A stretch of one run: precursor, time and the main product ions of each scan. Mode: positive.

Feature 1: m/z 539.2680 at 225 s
idx | m/e | Int.
1 | 116.0588 | 4
2 | 131.0878 | 15
3 | 166.0804 | 7
4 | 217.1220 | 6
5 | 218.1354 | 11
6 | 260.1115 | 7
7 | 356.0637 | 8
8 | 363.1928 | 19
9 | 364.2087 | 4
10 | 406.1143 | 5
11 | 407.2250 | 100
12 | 408.2346 | 15
13 | 425.2512 | 6
14 | 445.1145 | 8

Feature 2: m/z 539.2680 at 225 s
idx | m/e | Int.
1 | 91.0590 | 11
2 | 107.0875 | 5
3 | 117.0708 | 8
4 | 195.1129 | 6
5 | 211.0854 | 6
6 | 213.1728 | 5
7 | 241.0898 | 10
8 | 284.1802 | 5
9 | 298.0943 | 5
10 | 310.9770 | 11
11 | 363.2039 | 10
12 | 365.2019 | 5
13 | 407.2340 | 100
14 | 408.2309 | 32
15 | 415.1721 | 5
16 | 418.1157 | 10
17 | 469.7712 | 8
18 | 485.7740 | 10

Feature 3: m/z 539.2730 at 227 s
idx | m/e | Int.
1 | 86.0978 | 5
2 | 145.0893 | 5
3 | 155.0366 | 5
4 | 157.1060 | 5
5 | 161.1108 | 8
6 | 175.1288 | 6
7 | 195.1166 | 6
8 | 203.1518 | 6
9 | 213.0956 | 9
10 | 217.1215 | 5
11 | 280.2690 | 5
12 | 305.3385 | 6
13 | 404.2055 | 6
14 | 407.2259 | 100
15 | 408.2225 | 22
16 | 408.2478 | 7
17 | 479.8200 | 5
18 | 485.7761 | 11

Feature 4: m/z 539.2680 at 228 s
idx | m/e | Int.
1 | 93.0718 | 5
2 | 129.0741 | 6
3 | 131.0934 | 5
4 | 147.0814 | 6
5 | 155.0338 | 5
6 | 162.1015 | 5
7 | 171.0894 | 5
8 | 204.0631 | 12
9 | 217.1250 | 19
10 | 275.1397 | 6
11 | 284.1780 | 6
12 | 287.1881 | 4
13 | 336.1972 | 5
14 | 407.2281 | 100
15 | 408.2411 | 46
16 | 410.2381 | 5
17 | 438.4382 | 20
18 | 487.0661 | 8

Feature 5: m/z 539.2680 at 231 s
idx | m/e | Int.
1 | 105.0750 | 6
2 | 143.0867 | 8
3 | 145.0998 | 6
4 | 157.1044 | 8
5 | 165.0748 | 6
6 | 183.1218 | 8
7 | 208.1207 | 6
8 | 213.0940 | 14
9 | 217.1142 | 11
10 | 219.1228 | 7
11 | 311.1596 | 7
12 | 385.8153 | 6
13 | 398.1871 | 7
14 | 402.2742 | 9
15 | 407.2264 | 100
16 | 408.2377 | 24
17 | 424.2908 | 9
18 | 469.7309 | 7

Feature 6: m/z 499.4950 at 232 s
idx | m/e | Int.
1 | 74.0667 | 5
2 | 88.0792 | 100
3 | 149.1400 | 6
4 | 154.0838 | 5
5 | 178.0795 | 4
6 | 209.1694 | 4
7 | 225.1644 | 6
8 | 230.2522 | 12
9 | 231.2508 | 7
10 | 242.2546 | 92
11 | 243.2526 | 8
12 | 253.1445 | 15

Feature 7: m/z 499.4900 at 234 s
idx | m/e | Int.
1 | 67.0594 | 8
2 | 88.0781 | 41
3 | 212.2417 | 5
4 | 230.2513 | 11
5 | 242.2545 | 100
6 | 243.2607 | 6

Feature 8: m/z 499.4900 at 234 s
idx | m/e | Int.
1 | 88.0782 | 77
2 | 89.0849 | 4
3 | 174.1351 | 5
4 | 212.2384 | 4
5 | 219.1748 | 4
6 | 230.2542 | 7
7 | 242.2546 | 100
8 | 243.2580 | 11

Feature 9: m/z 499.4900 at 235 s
idx | m/e | Int.
1 | 88.0785 | 98
2 | 242.2549 | 100
3 | 243.2566 | 14
4 | 425.8183 | 8

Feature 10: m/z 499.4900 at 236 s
idx | m/e | Int.
1 | 88.0777 | 70
2 | 242.2536 | 100
3 | 243.2608 | 38

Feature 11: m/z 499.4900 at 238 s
idx | m/e | Int.
1 | 88.0790 | 99
2 | 131.9868 | 4
3 | 216.0234 | 9
4 | 242.2540 | 100
5 | 243.2570 | 18
6 | 244.2593 | 6
7 | 405.8082 | 4

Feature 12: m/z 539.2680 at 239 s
idx | m/e | Int.
1 | 70.0701 | 4
2 | 91.0516 | 5
3 | 107.0863 | 8
4 | 117.0742 | 7
5 | 145.1040 | 4
6 | 147.0848 | 10
7 | 155.0733 | 8
8 | 180.2174 | 5
9 | 201.1231 | 6
10 | 237.1212 | 4
11 | 249.1633 | 12
12 | 290.0212 | 6
13 | 303.9301 | 16
14 | 326.2885 | 5
15 | 363.2127 | 8
16 | 407.2272 | 100
17 | 408.2127 | 29
18 | 439.8108 | 9

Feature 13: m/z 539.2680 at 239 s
idx | m/e | Int.
1 | 116.0383 | 6
2 | 133.1216 | 7
3 | 165.0724 | 6
4 | 212.2354 | 8
5 | 257.1302 | 16
6 | 265.1588 | 5
7 | 283.0671 | 5
8 | 306.7578 | 5
9 | 363.1972 | 8
10 | 363.2122 | 10
11 | 363.2278 | 5
12 | 389.2108 | 8
13 | 402.6748 | 7
14 | 403.2582 | 6
15 | 407.2254 | 100
16 | 408.2240 | 33
17 | 409.2191 | 5
18 | 409.2506 | 27

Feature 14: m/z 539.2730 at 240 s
idx | m/e | Int.
1 | 98.1020 | 7
2 | 131.0897 | 7
3 | 213.0976 | 9
4 | 300.1142 | 7
5 | 337.1628 | 5
6 | 363.2056 | 6
7 | 389.2154 | 14
8 | 396.4209 | 11
9 | 407.2257 | 100
10 | 408.2347 | 27
11 | 438.8044 | 4

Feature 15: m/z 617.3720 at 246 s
idx | m/e | Int.
1 | 132.0466 | 8
2 | 150.0916 | 8
3 | 218.1191 | 73
4 | 260.1338 | 14
5 | 288.1626 | 54
6 | 288.1868 | 11
7 | 303.2365 | 8
8 | 379.2497 | 7
9 | 380.2298 | 100
10 | 381.2350 | 15
11 | 382.2276 | 14
12 | 396.2220 | 9
13 | 411.2318 | 8
14 | 458.0353 | 8
15 | 469.1610 | 13
16 | 525.3118 | 70
17 | 530.5024 | 7
18 | 617.3782 | 23

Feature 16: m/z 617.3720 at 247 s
idx | m/e | Int.
1 | 216.1046 | 8
2 | 218.1180 | 20
3 | 219.1216 | 5
4 | 241.1742 | 9
5 | 288.1670 | 13
6 | 289.1701 | 6
7 | 323.1978 | 4
8 | 330.1735 | 14
9 | 380.2268 | 100
10 | 381.2327 | 13
11 | 396.2591 | 6
12 | 422.2345 | 5
13 | 525.3100 | 22
14 | 529.7434 | 4
15 | 530.4419 | 11
16 | 599.2678 | 4

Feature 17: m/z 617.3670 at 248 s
idx | m/e | Int.
1 | 158.0894 | 4
2 | 174.0617 | 6
3 | 218.1173 | 9
4 | 288.1646 | 39
5 | 289.1701 | 5
6 | 380.2268 | 100
7 | 381.2234 | 15
8 | 525.2966 | 41
9 | 526.3053 | 7
10 | 601.3324 | 10
11 | 617.3633 | 20

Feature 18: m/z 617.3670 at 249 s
idx | m/e | Int.
1 | 133.1101 | 6
2 | 167.0926 | 8
3 | 218.1155 | 25
4 | 236.1207 | 6
5 | 273.1833 | 6
6 | 286.1855 | 8
7 | 288.1649 | 20
8 | 330.1912 | 6
9 | 379.2683 | 8
10 | 380.1696 | 11
11 | 380.2249 | 100
12 | 381.2296 | 43
13 | 382.2252 | 13
14 | 473.2630 | 7
15 | 525.3113 | 20
16 | 529.7300 | 7
17 | 589.3302 | 8
18 | 617.3757 | 21

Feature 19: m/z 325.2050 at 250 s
idx | m/e | Int.
1 | 209.8779 | 100
2 | 210.8779 | 7
3 | 227.8878 | 35
4 | 245.8977 | 13

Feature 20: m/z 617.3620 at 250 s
idx | m/e | Int.
1 | 111.0371 | 8
2 | 132.0402 | 20
3 | 175.0784 | 6
4 | 201.0917 | 6
5 | 218.1204 | 29
6 | 245.1082 | 7
7 | 259.1161 | 6
8 | 288.1624 | 40
9 | 300.1754 | 6
10 | 322.1578 | 8
11 | 380.2306 | 100
12 | 381.2241 | 8
13 | 415.2097 | 9
14 | 525.3091 | 18
15 | 525.7217 | 8
16 | 529.7390 | 10
17 | 575.3849 | 6
18 | 617.3647 | 33

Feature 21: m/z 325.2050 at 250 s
idx | m/e | Int.
1 | 88.0258 | 21
2 | 93.0477 | 5
3 | 116.0575 | 4
4 | 209.8802 | 100
5 | 210.8819 | 9
6 | 225.8956 | 5
7 | 226.8819 | 6
8 | 227.8913 | 35

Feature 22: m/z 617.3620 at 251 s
idx | m/e | Int.
1 | 164.1087 | 11
2 | 209.1062 | 5
3 | 218.1207 | 12
4 | 270.1413 | 9
5 | 273.1844 | 5
6 | 287.1759 | 6
7 | 288.1602 | 44
8 | 294.1530 | 9
9 | 330.1705 | 6
10 | 380.2266 | 100
11 | 381.2263 | 35
12 | 396.2383 | 13
13 | 397.2594 | 10
14 | 411.2243 | 5
15 | 431.1978 | 5
16 | 457.3176 | 5
17 | 525.3014 | 18
18 | 617.3625 | 8

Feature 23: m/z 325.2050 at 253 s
idx | m/e | Int.
1 | 59.9912 | 6
2 | 88.0249 | 55
3 | 116.0558 | 17
4 | 138.9539 | 9
5 | 148.0270 | 6
6 | 196.1374 | 4
7 | 209.8798 | 100
8 | 210.8700 | 18
9 | 225.8896 | 4
10 | 227.8874 | 69
11 | 228.8799 | 8
12 | 243.9090 | 4
13 | 245.9058 | 8
14 | 256.9043 | 5

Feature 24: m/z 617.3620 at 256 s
idx | m/e | Int.
1 | 88.0290 | 5
2 | 120.0884 | 5
3 | 218.1214 | 21
4 | 219.1288 | 6
5 | 260.1355 | 9
6 | 270.1468 | 12
7 | 288.1654 | 19
8 | 328.1690 | 7
9 | 352.2369 | 6
10 | 380.2258 | 100
11 | 381.2258 | 19
12 | 394.1978 | 12
13 | 441.2425 | 6
14 | 452.7714 | 5
15 | 503.3068 | 12
16 | 525.2989 | 40
17 | 542.2843 | 6
18 | 599.3499 | 18

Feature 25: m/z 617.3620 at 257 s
idx | m/e | Int.
1 | 99.0818 | 12
2 | 172.0780 | 6
3 | 218.1238 | 20
4 | 287.8989 | 6
5 | 288.1606 | 34
6 | 345.9697 | 6
7 | 353.1523 | 7
8 | 377.2295 | 7
9 | 380.2267 | 100
10 | 380.3285 | 9
11 | 381.2264 | 47
12 | 381.2639 | 13
13 | 382.2336 | 28
14 | 438.7567 | 8
15 | 525.2989 | 10
16 | 526.2950 | 9
17 | 545.7385 | 9
18 | 617.3694 | 24

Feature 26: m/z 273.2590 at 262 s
idx | m/e | Int.
1 | 85.1056 | 17
2 | 91.0507 | 5
3 | 96.0834 | 5
4 | 99.1080 | 7
5 | 130.9096 | 19
6 | 131.9210 | 9
7 | 132.9012 | 5
8 | 132.9127 | 5
9 | 133.9115 | 5
10 | 148.9099 | 11
11 | 156.1866 | 7
12 | 156.9676 | 10
13 | 173.9247 | 6
14 | 212.2423 | 17
15 | 216.9436 | 5
16 | 230.2546 | 100
17 | 255.1770 | 6
18 | 258.0923 | 5

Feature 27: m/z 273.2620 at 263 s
idx | m/e | Int.
1 | 88.0467 | 7
2 | 105.0728 | 8
3 | 132.9101 | 6
4 | 179.0873 | 13
5 | 208.9810 | 5
6 | 212.2403 | 41
7 | 225.0718 | 5
8 | 230.2536 | 100
9 | 231.2472 | 7
10 | 255.2479 | 7

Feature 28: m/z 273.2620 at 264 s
idx | m/e | Int.
1 | 71.0890 | 21
2 | 124.0845 | 4
3 | 132.9061 | 4
4 | 138.1312 | 5
5 | 179.1091 | 4
6 | 190.0947 | 5
7 | 212.2406 | 27
8 | 230.2532 | 100
9 | 231.2529 | 7
10 | 255.2524 | 11
11 | 256.2459 | 5

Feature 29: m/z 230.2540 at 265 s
idx | m/e | Int.
1 | 65.0398 | 8
2 | 77.0432 | 20
3 | 95.0534 | 33
4 | 96.0535 | 6
5 | 105.0376 | 11
6 | 108.0235 | 14
7 | 140.0643 | 4
8 | 151.0431 | 100
9 | 151.8675 | 5
10 | 152.0478 | 9
11 | 153.0423 | 4
12 | 190.0859 | 5

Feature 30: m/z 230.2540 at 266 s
idx | m/e | Int.
1 | 77.0425 | 30
2 | 78.0450 | 4
3 | 80.0303 | 6
4 | 95.0515 | 46
5 | 105.0372 | 27
6 | 108.0253 | 9
7 | 151.0439 | 100
8 | 152.0452 | 13

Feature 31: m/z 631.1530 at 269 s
idx | m/e | Int.
1 | 149.0225 | 8
2 | 163.0433 | 94
3 | 191.0936 | 12
4 | 193.0582 | 48
5 | 194.0620 | 22
6 | 207.0706 | 100
7 | 208.0747 | 13
8 | 237.0822 | 62
9 | 239.2543 | 11
10 | 269.7950 | 6
11 | 341.0657 | 16
12 | 342.0706 | 9
13 | 373.3296 | 6
14 | 399.1167 | 14
15 | 429.1279 | 17
16 | 430.1325 | 8
17 | 506.3248 | 19
18 | 594.7491 | 6

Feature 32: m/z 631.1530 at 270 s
idx | m/e | Int.
1 | 129.1375 | 8
2 | 149.0275 | 11
3 | 163.0427 | 55
4 | 164.0482 | 8
5 | 175.0383 | 5
6 | 183.1079 | 5
7 | 191.0539 | 7
8 | 193.0528 | 48
9 | 194.0625 | 6
10 | 207.0698 | 100
11 | 208.0707 | 17
12 | 237.0830 | 44
13 | 255.1684 | 6
14 | 385.0937 | 5
15 | 386.0926 | 7
16 | 429.1143 | 14
17 | 594.7485 | 26
18 | 595.7375 | 5

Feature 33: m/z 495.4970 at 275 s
idx | m/e | Int.
1 | 84.0855 | 1
2 | 112.0838 | 2
3 | 140.1090 | 2
4 | 157.0675 | 1
5 | 199.0532 | 1
6 | 212.2378 | 2
7 | 220.2102 | 2
8 | 228.2423 | 1
9 | 236.2478 | 2
10 | 238.2332 | 3
11 | 266.2512 | 11
12 | 267.2578 | 2
13 | 268.2654 | 3
14 | 284.2650 | 3
15 | 324.7848 | 1
16 | 327.3071 | 1
17 | 468.8205 | 1
18 | 495.4977 | 100

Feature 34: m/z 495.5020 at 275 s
idx | m/e | Int.
1 | 82.0679 | 8
2 | 86.0998 | 11
3 | 112.0776 | 8
4 | 114.0900 | 8
5 | 118.0836 | 8
6 | 123.1225 | 22
7 | 151.9579 | 8
8 | 212.2424 | 16
9 | 215.0137 | 8
10 | 229.2371 | 10
11 | 236.2448 | 8
12 | 266.2568 | 100
13 | 268.2632 | 14
14 | 284.2599 | 17
15 | 327.3142 | 54
16 | 344.8140 | 11
17 | 403.8104 | 10
18 | 440.8031 | 10

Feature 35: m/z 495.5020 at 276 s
idx | m/e | Int.
1 | 126.0955 | 3
2 | 128.0679 | 1
3 | 140.1113 | 3
4 | 172.1188 | 2
5 | 183.1586 | 1
6 | 212.2470 | 5
7 | 224.2468 | 2
8 | 236.2394 | 1
9 | 266.2529 | 11
10 | 267.2720 | 3
11 | 284.2592 | 5
12 | 287.8410 | 1
13 | 310.1530 | 1
14 | 373.8025 | 2
15 | 374.8680 | 1
16 | 391.8069 | 1
17 | 487.0218 | 2
18 | 495.4972 | 100

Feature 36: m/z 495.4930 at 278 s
idx | m/e | Int.
1 | 86.0941 | 1
2 | 98.0634 | 2
3 | 112.0756 | 1
4 | 126.0963 | 1
5 | 126.1301 | 2
6 | 133.9702 | 1
7 | 154.1314 | 1
8 | 184.0827 | 1
9 | 212.2489 | 1
10 | 237.2430 | 2
11 | 249.0101 | 1
12 | 266.2541 | 16
13 | 284.2536 | 3
14 | 289.8617 | 1
15 | 327.3169 | 1
16 | 329.1883 | 3
17 | 435.4186 | 1
18 | 495.4941 | 100

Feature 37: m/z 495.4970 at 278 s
idx | m/e | Int.
1 | 121.1061 | 2
2 | 140.1152 | 4
3 | 150.9794 | 2
4 | 184.0818 | 3
5 | 210.9570 | 3
6 | 212.2338 | 3
7 | 236.2409 | 2
8 | 262.2771 | 2
9 | 266.2522 | 25
10 | 270.8489 | 2
11 | 272.2711 | 2
12 | 284.2597 | 6
13 | 285.2697 | 2
14 | 286.2496 | 3
15 | 287.8621 | 3
16 | 327.3033 | 5
17 | 459.2752 | 4
18 | 495.4968 | 100

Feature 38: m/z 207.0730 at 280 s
idx | m/e | Int.
1 | 64.9908 | 8
2 | 72.0500 | 11
3 | 75.0226 | 9
4 | 75.0296 | 21
5 | 77.0428 | 11
6 | 78.9847 | 47
7 | 80.9853 | 7
8 | 103.0216 | 85
9 | 119.0141 | 30
10 | 120.0254 | 100
11 | 120.0502 | 10
12 | 120.9559 | 14
13 | 135.0481 | 63
14 | 136.0452 | 12
15 | 148.0677 | 11
16 | 153.0553 | 13
17 | 154.9671 | 6
18 | 163.0439 | 31

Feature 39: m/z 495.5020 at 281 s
idx | m/e | Int.
1 | 140.1111 | 1
2 | 172.1318 | 1
3 | 187.8327 | 2
4 | 212.2375 | 10
5 | 223.2250 | 1
6 | 225.2092 | 2
7 | 226.9698 | 2
8 | 228.2484 | 1
9 | 240.2304 | 5
10 | 252.2322 | 1
11 | 255.2384 | 2
12 | 266.2608 | 6
13 | 267.2609 | 2
14 | 284.2614 | 6
15 | 285.2699 | 3
16 | 295.2786 | 3
17 | 349.0723 | 2
18 | 495.4953 | 100

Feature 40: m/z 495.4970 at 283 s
idx | m/e | Int.
1 | 140.1022 | 3
2 | 144.0290 | 5
3 | 145.0858 | 4
4 | 154.9939 | 5
5 | 184.0747 | 3
6 | 212.2389 | 11
7 | 214.2562 | 3
8 | 222.0736 | 3
9 | 254.2477 | 3
10 | 264.2416 | 3
11 | 266.2530 | 10
12 | 267.2739 | 6
13 | 268.2654 | 4
14 | 269.2701 | 3
15 | 284.2628 | 6
16 | 327.3077 | 4
17 | 452.4825 | 6
18 | 495.5001 | 100

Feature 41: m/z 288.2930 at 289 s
idx | m/e | Int.
1 | 88.0757 | 12
2 | 175.0831 | 11
3 | 179.1573 | 6
4 | 191.1070 | 6
5 | 202.0907 | 5
6 | 203.1095 | 14
7 | 217.1333 | 15
8 | 217.1679 | 5
9 | 219.1392 | 10
10 | 233.1584 | 59
11 | 249.1894 | 100
12 | 250.1950 | 9

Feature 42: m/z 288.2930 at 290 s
idx | m/e | Int.
1 | 119.0476 | 7
2 | 133.0695 | 6
3 | 159.0866 | 5
4 | 160.0972 | 5
5 | 174.1190 | 6
6 | 175.0785 | 7
7 | 185.2040 | 4
8 | 191.1126 | 6
9 | 203.1133 | 31
10 | 217.1303 | 18
11 | 217.1609 | 7
12 | 219.1417 | 8
13 | 233.1589 | 91
14 | 234.1651 | 10
15 | 249.1909 | 100
16 | 250.1929 | 6

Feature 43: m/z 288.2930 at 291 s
idx | m/e | Int.
1 | 175.0807 | 4
2 | 191.1111 | 9
3 | 203.1116 | 33
4 | 217.1254 | 12
5 | 219.1417 | 7
6 | 233.1588 | 58
7 | 234.1625 | 4
8 | 249.1908 | 100
9 | 250.1946 | 12

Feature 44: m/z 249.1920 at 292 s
idx | m/e | Int.
1 | 119.0887 | 14
2 | 132.9065 | 19
3 | 141.0653 | 12
4 | 147.0833 | 13
5 | 149.9097 | 17
6 | 150.9118 | 37
7 | 164.0864 | 15
8 | 167.9176 | 16
9 | 168.9169 | 13
10 | 175.0792 | 50
11 | 189.0875 | 20
12 | 191.1135 | 17
13 | 202.1078 | 13
14 | 203.1109 | 100
15 | 219.1439 | 21
16 | 233.1590 | 35
17 | 233.1819 | 15
18 | 249.1925 | 32

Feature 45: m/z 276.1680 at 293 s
idx | m/e | Int.
1 | 132.9073 | 11
2 | 133.0628 | 6
3 | 133.9147 | 8
4 | 149.9118 | 14
5 | 150.9210 | 13
6 | 151.9287 | 8
7 | 167.9209 | 12
8 | 172.0762 | 8
9 | 186.0962 | 32
10 | 187.1006 | 17
11 | 201.0462 | 8
12 | 202.1281 | 30
13 | 203.1377 | 16
14 | 220.0997 | 6
15 | 246.1134 | 10
16 | 260.1327 | 100
17 | 261.1376 | 23
18 | 276.1672 | 19

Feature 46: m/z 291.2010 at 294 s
idx | m/e | Int.
1 | 147.0926 | 4
2 | 175.0797 | 9
3 | 191.1115 | 7
4 | 203.1130 | 31
5 | 217.1269 | 12
6 | 218.1371 | 4
7 | 219.1430 | 16
8 | 233.1588 | 70
9 | 234.1629 | 11
10 | 249.1909 | 100
11 | 250.1952 | 13

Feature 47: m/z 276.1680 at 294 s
idx | m/e | Int.
1 | 119.0797 | 8
2 | 131.0753 | 10
3 | 132.9056 | 26
4 | 133.9166 | 27
5 | 144.0861 | 8
6 | 149.9065 | 28
7 | 150.9220 | 17
8 | 172.0792 | 18
9 | 186.0966 | 54
10 | 187.1029 | 27
11 | 188.0761 | 11
12 | 202.1270 | 20
13 | 203.1348 | 31
14 | 246.1168 | 12
15 | 260.1319 | 100
16 | 261.1408 | 48
17 | 262.1465 | 8
18 | 276.1691 | 33

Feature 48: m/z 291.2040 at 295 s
idx | m/e | Int.
1 | 175.0800 | 11
2 | 191.1125 | 8
3 | 203.1118 | 29
4 | 204.1154 | 5
5 | 217.1300 | 11
6 | 219.1423 | 14
7 | 233.1582 | 80
8 | 234.1650 | 10
9 | 249.1911 | 100
10 | 250.1970 | 14

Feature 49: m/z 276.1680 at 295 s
idx | m/e | Int.
1 | 118.0748 | 8
2 | 132.9095 | 12
3 | 133.9158 | 42
4 | 146.0598 | 10
5 | 149.9144 | 15
6 | 150.9185 | 12
7 | 151.9279 | 8
8 | 172.0823 | 12
9 | 186.0978 | 24
10 | 187.0949 | 21
11 | 201.1173 | 9
12 | 202.1291 | 14
13 | 203.1335 | 25
14 | 220.0972 | 17
15 | 246.1165 | 19
16 | 260.1341 | 100
17 | 261.1445 | 30
18 | 276.1651 | 18

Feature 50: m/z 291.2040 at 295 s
idx | m/e | Int.
1 | 175.1108 | 5
2 | 191.1089 | 11
3 | 203.1127 | 28
4 | 217.1275 | 12
5 | 217.1627 | 6
6 | 219.1454 | 12
7 | 233.1602 | 76
8 | 234.1618 | 19
9 | 249.1903 | 100
10 | 250.1944 | 19

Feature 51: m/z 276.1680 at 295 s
idx | m/e | Int.
1 | 93.0727 | 12
2 | 132.9036 | 28
3 | 133.9155 | 45
4 | 135.0711 | 8
5 | 146.1024 | 11
6 | 149.9108 | 22
7 | 151.9023 | 11
8 | 151.9288 | 8
9 | 160.1218 | 7
10 | 167.9212 | 11
11 | 168.9214 | 7
12 | 186.0942 | 45
13 | 188.1078 | 9
14 | 202.1178 | 9
15 | 255.1520 | 11
16 | 260.1367 | 100
17 | 261.1362 | 38
18 | 276.1687 | 24

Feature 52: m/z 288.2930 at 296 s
idx | m/e | Int.
1 | 81.0700 | 6
2 | 88.0788 | 13
3 | 106.0808 | 9
4 | 112.9810 | 5
5 | 131.0877 | 6
6 | 163.1180 | 5
7 | 166.9678 | 5
8 | 171.9793 | 12
9 | 175.0779 | 7
10 | 177.1010 | 6
11 | 191.1117 | 6
12 | 203.1108 | 38
13 | 217.1312 | 20
14 | 218.1389 | 7
15 | 219.1477 | 15
16 | 233.1589 | 100
17 | 234.1596 | 7
18 | 249.1899 | 94

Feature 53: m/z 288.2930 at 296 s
idx | m/e | Int.
1 | 133.0699 | 5
2 | 158.0739 | 4
3 | 163.0896 | 8
4 | 175.0785 | 15
5 | 191.1101 | 8
6 | 203.1131 | 14
7 | 204.1141 | 6
8 | 233.1567 | 67
9 | 249.1871 | 100
10 | 258.7128 | 6
11 | 270.2850 | 6

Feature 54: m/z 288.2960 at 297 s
idx | m/e | Int.
1 | 70.0701 | 6
2 | 88.0805 | 14
3 | 98.0942 | 6
4 | 107.0958 | 8
5 | 119.0526 | 6
6 | 143.0963 | 8
7 | 147.0848 | 6
8 | 179.0872 | 13
9 | 200.9256 | 6
10 | 202.1405 | 6
11 | 203.1145 | 26
12 | 212.2366 | 9
13 | 219.1414 | 8
14 | 219.1929 | 7
15 | 233.1634 | 44
16 | 249.1889 | 100
17 | 250.1926 | 21
18 | 288.3000 | 15

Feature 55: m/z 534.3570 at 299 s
idx | m/e | Int.
1 | 86.0977 | 3
2 | 109.0978 | 3
3 | 137.0736 | 28
4 | 209.0904 | 3
5 | 248.0780 | 4
6 | 248.1086 | 4
7 | 290.1168 | 8
8 | 308.1266 | 9
9 | 309.1423 | 3
10 | 318.2698 | 7
11 | 393.2796 | 7
12 | 414.2925 | 4
13 | 420.2698 | 19
14 | 427.4774 | 4
15 | 474.8341 | 6
16 | 475.7954 | 5
17 | 475.9170 | 6
18 | 534.3610 | 100

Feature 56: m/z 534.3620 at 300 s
idx | m/e | Int.
1 | 102.0115 | 3
2 | 136.0804 | 4
3 | 137.0688 | 12
4 | 138.0693 | 4
5 | 152.0346 | 4
6 | 194.0461 | 4
7 | 225.1934 | 8
8 | 242.9524 | 4
9 | 290.1230 | 6
10 | 308.1332 | 12
11 | 309.1211 | 9
12 | 392.2884 | 10
13 | 435.1391 | 5
14 | 437.3082 | 3
15 | 456.8183 | 4
16 | 476.8075 | 11
17 | 510.0142 | 4
18 | 534.3608 | 100

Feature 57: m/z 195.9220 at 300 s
idx | m/e | Int.
1 | 74.9422 | 5
2 | 77.0406 | 6
3 | 78.9896 | 11
4 | 81.0715 | 6
5 | 120.9446 | 5
6 | 135.8296 | 5
7 | 138.9552 | 100
8 | 139.9500 | 7
9 | 140.9452 | 8
10 | 156.9651 | 19
11 | 157.9651 | 6
12 | 165.0837 | 6
13 | 180.1191 | 8
14 | 181.0915 | 5

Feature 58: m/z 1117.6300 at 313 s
idx | m/e | Int.
1 | 142.0598 | 1
2 | 213.0932 | 1
3 | 271.0358 | 1
4 | 273.1414 | 2
5 | 326.8344 | 1
6 | 563.9235 | 2
7 | 564.0793 | 1
8 | 683.4016 | 1
9 | 699.4179 | 1
10 | 751.0046 | 1
11 | 773.4125 | 3
12 | 784.3499 | 2
13 | 843.1039 | 1
14 | 925.5450 | 1
15 | 1021.0958 | 1
16 | 1026.8718 | 1
17 | 1053.7152 | 1
18 | 1117.6393 | 100

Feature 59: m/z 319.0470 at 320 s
idx | m/e | Int.
1 | 72.0827 | 8
2 | 76.9548 | 5
3 | 88.0250 | 100
4 | 116.0544 | 76
5 | 117.0581 | 7
6 | 127.0576 | 70
7 | 128.0633 | 14
8 | 145.0709 | 5

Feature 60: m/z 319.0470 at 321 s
idx | m/e | Int.
1 | 59.9957 | 5
2 | 88.0242 | 82
3 | 90.0183 | 9
4 | 116.0566 | 43
5 | 126.0486 | 9
6 | 127.0578 | 100
7 | 128.0656 | 21
8 | 145.0713 | 8
9 | 146.0691 | 6
10 | 173.9962 | 5

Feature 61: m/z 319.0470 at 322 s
idx | m/e | Int.
1 | 88.0234 | 6
2 | 127.0578 | 100
3 | 128.0640 | 17
4 | 145.0662 | 12
5 | 167.9179 | 6

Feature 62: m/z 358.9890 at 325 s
idx | m/e | Int.
1 | 88.0250 | 85
2 | 116.0563 | 100
3 | 127.0584 | 18

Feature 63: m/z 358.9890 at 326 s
idx | m/e | Int.
1 | 88.0247 | 60
2 | 116.0560 | 100
3 | 117.0598 | 7
4 | 127.0591 | 13

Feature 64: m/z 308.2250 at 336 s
idx | m/e | Int.
1 | 91.0602 | 5
2 | 209.8788 | 100
3 | 210.8827 | 15
4 | 227.8910 | 58
5 | 228.8910 | 8
6 | 250.9069 | 18

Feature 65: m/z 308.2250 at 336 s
idx | m/e | Int.
1 | 207.8861 | 7
2 | 209.8771 | 100
3 | 210.8847 | 28
4 | 227.8881 | 36
5 | 268.9135 | 11
6 | 286.9382 | 4

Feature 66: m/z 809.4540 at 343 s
idx | m/e | Int.
1 | 111.0463 | 1
2 | 155.0713 | 1
3 | 156.0788 | 1
4 | 170.0956 | 1
5 | 184.1101 | 1
6 | 199.1003 | 1
7 | 200.1059 | 1
8 | 215.0946 | 1
9 | 243.1260 | 1
10 | 271.1537 | 1
11 | 287.1521 | 2
12 | 331.1756 | 1
13 | 375.2065 | 1
14 | 391.2004 | 1
15 | 435.2261 | 1
16 | 463.2596 | 2
17 | 479.2511 | 1
18 | 809.4564 | 100

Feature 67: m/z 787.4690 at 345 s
idx | m/e | Int.
1 | 79.0558 | 5
2 | 87.0462 | 7
3 | 89.0610 | 24
4 | 91.0591 | 5
5 | 103.0562 | 6
6 | 105.0726 | 100
7 | 106.0769 | 5
8 | 121.0664 | 17
9 | 129.0716 | 7
10 | 131.0889 | 6
11 | 133.0887 | 18
12 | 147.0840 | 25
13 | 223.1109 | 4
14 | 225.1336 | 28

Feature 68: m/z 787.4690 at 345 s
idx | m/e | Int.
1 | 89.0633 | 20
2 | 103.0605 | 7
3 | 105.0738 | 100
4 | 106.0759 | 5
5 | 119.0508 | 5
6 | 121.0691 | 10
7 | 131.0859 | 7
8 | 133.0904 | 12
9 | 147.0861 | 16
10 | 177.1117 | 7
11 | 225.1296 | 21
12 | 269.1612 | 5

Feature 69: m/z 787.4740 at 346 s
idx | m/e | Int.
1 | 89.0630 | 19
2 | 103.0609 | 5
3 | 105.0735 | 100
4 | 121.0690 | 7
5 | 131.0901 | 9
6 | 133.0898 | 12
7 | 147.0840 | 7
8 | 223.1164 | 4
9 | 225.1330 | 26

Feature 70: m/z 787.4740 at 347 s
idx | m/e | Int.
1 | 89.0634 | 21
2 | 105.0731 | 100
3 | 106.0768 | 6
4 | 121.0681 | 13
5 | 131.0905 | 6
6 | 133.0912 | 10
7 | 147.0831 | 11
8 | 225.1326 | 22
9 | 226.1368 | 5

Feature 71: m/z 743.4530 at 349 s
idx | m/e | Int.
1 | 89.0616 | 23
2 | 105.0729 | 100
3 | 106.0778 | 8
4 | 121.0681 | 14
5 | 131.0917 | 10
6 | 133.0883 | 15
7 | 147.0847 | 21
8 | 225.1321 | 24

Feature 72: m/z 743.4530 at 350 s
idx | m/e | Int.
1 | 89.0637 | 14
2 | 103.0564 | 5
3 | 105.0732 | 100
4 | 121.0683 | 13
5 | 133.0902 | 8
6 | 147.0838 | 10
7 | 225.1328 | 20

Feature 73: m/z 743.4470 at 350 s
idx | m/e | Int.
1 | 89.0625 | 12
2 | 103.0587 | 6
3 | 105.0739 | 100
4 | 106.0772 | 5
5 | 121.0676 | 11
6 | 133.0886 | 15
7 | 147.0847 | 9
8 | 223.1167 | 4
9 | 225.1340 | 20

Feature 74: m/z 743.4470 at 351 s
idx | m/e | Int.
1 | 89.0630 | 14
2 | 91.0585 | 4
3 | 105.0732 | 100
4 | 106.0757 | 7
5 | 121.0679 | 12
6 | 131.0884 | 5
7 | 133.0912 | 10
8 | 147.0856 | 8
9 | 165.0934 | 4
10 | 225.1325 | 21
11 | 226.1347 | 5

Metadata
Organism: Bacillus velezensis and Rhizoctonia solani
MS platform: Xevo G2 Q-Tof
Preparation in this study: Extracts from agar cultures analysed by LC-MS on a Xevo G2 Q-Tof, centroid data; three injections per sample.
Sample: treatment: co-culture with R. solani; setting: co-culture zone, B. velezensis side
Dataset: Cocultivos B. velezensis contra patogenos B. glumae, G. graminis y R. solani
